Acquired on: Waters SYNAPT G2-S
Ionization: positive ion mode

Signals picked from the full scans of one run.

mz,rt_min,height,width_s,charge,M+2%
344.228,8.42,5.3e2,13,-,-
457.273,8.42,4.9e2,17,-,-
652.405,8.42,3.9e2,8,-,-
459.274,8.42,3.6e2,12,-,-
519.176,8.44,5.7e2,41,-,-
322.236,8.44,5.2e2,52,-,-
489.314,8.44,4.1e2,5,-,-
395.195,8.47,4.2e2,8,-,-
648.376,8.47,4.2e2,13,-,-
379.136,8.48,5.8e2,40,-,-
363.189,8.48,4.6e2,11,-,-
277.104,8.50,1.8e3,84,-,-
365.104,8.50,4.8e2,20,-,-
219.187,8.52,4.3e2,8,-,-
584.855,8.54,3.8e2,15,-,-
227.200,8.54,3.7e2,7,-,-
320.073,8.55,1.1e3,20,-,-
402.096,8.55,7.3e2,55,-,-
362.207,8.57,4.4e2,5,-,-
161.097,8.59,3.8e2,10,-,-
228.089,8.60,1.2e3,165,-,-
195.969,8.60,4.6e2,10,-,-
376.099,8.60,4.2e2,33,-,-
120.011,8.62,6.5e2,99,-,-
175.119,8.62,5.5e2,10,-,-
165.132,8.64,5.0e2,46,-,-
629.310,8.64,4.8e2,9,-,-
540.326,8.64,4.0e2,6,-,-
438.206,8.64,3.8e2,15,-,-
672.905,8.66,9.9e2,5,-,-
157.170,8.66,4.5e2,15,-,-
475.150,8.66,4.5e2,13,-,-
312.251,8.66,3.7e2,8,-,-
229.154,8.67,5.2e2,22,-,-
650.892,8.67,4.0e2,22,-,-
400.250,8.69,5.0e2,7,-,-
350.208,8.69,4.6e2,9,-,-
585.285,8.71,6.3e2,29,-,-
560.324,8.71,4.2e2,29,-,-
349.182,8.76,4.8e2,30,-,-
